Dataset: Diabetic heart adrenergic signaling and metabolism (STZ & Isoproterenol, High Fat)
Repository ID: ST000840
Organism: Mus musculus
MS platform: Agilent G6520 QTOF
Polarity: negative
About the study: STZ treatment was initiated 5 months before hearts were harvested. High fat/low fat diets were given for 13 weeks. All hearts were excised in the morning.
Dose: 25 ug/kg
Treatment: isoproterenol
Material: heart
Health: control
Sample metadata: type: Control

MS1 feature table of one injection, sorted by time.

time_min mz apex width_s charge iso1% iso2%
3.25 727.498 8.6e2 77 - - -
3.26 912.528 1.7e3 20 - - -
3.26 328.170 1.5e3 13 - - -
3.26 271.086 1.3e3 24 - - -
3.26 769.516 1.3e3 14 - - -
3.26 323.140 9.4e2 6 - - -
3.26 184.007 8.9e2 16 - - -
3.26 385.119 8.7e2 9 - - -
3.28 846.587 3.9e3 98 1 57 -
3.28 914.517 1.3e3 32 1 65 -
3.28 258.060 1.1e3 27 - - -
3.28 813.486 9.8e2 24 - - -
3.30 143.034 1.2e3 20 - - -
3.31 839.512 3.4e3 62 - - -
3.31 135.039 1.1e3 26 - - -
3.31 435.221 8.4e2 13 - - -
3.33 812.479 1.7e3 20 - - -
3.33 227.187 1.1e3 40 - - -
3.33 938.540 9.2e2 11 - - -
3.35 369.108 2.6e3 11 - - -
3.35 802.524 9.4e2 25 - - -
3.35 844.541 8.5e2 9 - - -
3.36 434.217 2.4e3 10 - - -
3.36 446.315 2.1e3 13 - - -
3.36 849.559 1.2e3 24 - - -
3.36 418.281 1.1e3 12 - - -
3.36 556.292 9.9e2 13 - - -
3.36 371.106 8.3e2 8 - - -
3.38 406.139 2.3e3 44 - - -
3.38 588.405 1.6e3 15 - - -
3.38 657.548 1.5e3 21 - - -
3.38 788.495 1.4e3 56 - - -
3.40 176.033 1.4e3 64 - - -
3.40 646.581 1.2e3 15 - - -
3.41 399.235 2.2e3 11 1 33 -
3.43 868.500 3.9e3 62 - - -
3.45 590.421 2.0e3 16 - - -
3.45 143.029 1.8e3 20 - - -
3.45 445.348 1.8e3 22 - - -
3.45 275.152 1.7e3 13 - - -
3.45 680.586 1.0e3 17 1 52 -
3.45 407.136 9.6e2 19 - - -
3.45 604.534 8.4e2 10 - - -
3.45 205.040 8.1e2 12 - - -
3.45 110.028 7.9e2 29 - - -
3.46 323.149 1.2e3 11 - - -
3.46 578.526 8.8e2 50 - - -
3.48 602.420 3.5e3 15 1 41 -
3.48 843.493 2.0e3 63 - - -
3.48 442.114 1.2e3 11 - - -
3.48 92.921 1.0e3 18 - - -
3.48 353.112 1.0e3 17 - - -
3.48 641.531 8.1e2 9 - - -
3.50 258.059 1.4e3 30 - - -
3.50 271.091 1.3e3 30 - - -
3.50 323.153 9.3e2 7 - - -
3.51 151.051 3.5e3 58 - - -
3.51 285.084 2.1e3 40 - - -
3.51 222.085 1.7e3 48 - - -
3.51 560.410 1.5e3 13 1 47 -
3.51 620.573 1.4e3 26 - - -
3.51 360.204 8.1e2 9 - - -
3.53 874.526 3.1e3 35 1 63 -
3.53 869.503 1.5e3 60 - - -
3.53 381.263 1.3e3 8 - - -
3.53 683.557 1.2e3 7 - - -
3.53 465.127 9.5e2 12 - - -
3.55 165.066 2.9e3 69 - - -
3.55 242.065 2.4e3 42 - - -
3.55 315.119 1.0e3 9 - - -
3.55 893.529 9.8e2 33 - - -
3.55 858.511 9.8e2 11 - - -
3.55 946.498 8.2e2 23 - - -
3.55 449.319 7.9e2 10 - - -
3.56 383.278 3.5e3 11 1 37 -
3.56 777.511 9.7e2 12 - - -
3.56 283.121 8.0e2 6 - - -
3.58 900.539 3.4e3 50 1 63 24
3.58 912.525 8.0e2 7 - - -
3.59 743.445 2.5e3 29 - - -
3.59 826.472 9.5e2 17 - - -
3.59 411.301 8.2e2 5 - - -
3.61 114.022 2.5e3 38 - - -
3.61 209.072 1.6e3 14 - - -
3.63 922.456 2.6e3 41 1 59 76
3.63 828.514 2.6e3 26 1 51 -
3.63 794.484 2.3e3 16 - - -
3.63 385.289 1.5e3 13 - - -
3.63 359.098 1.0e3 23 - - -
3.63 849.564 9.1e2 9 - - -
3.64 892.528 3.4e3 35 - - -
3.66 343.246 4.0e3 16 1 32 23
3.66 311.147 1.5e3 21 - - -
3.66 212.076 8.9e2 14 - - -
3.66 960.609 8.4e2 23 - - -
3.68 286.246 1.3e3 13 - - -
3.69 778.518 1.3e3 25 - - -
3.69 391.243 1.2e3 4 - - -
3.69 479.155 1.2e3 42 - - -
3.69 154.937 8.7e2 16 - - -
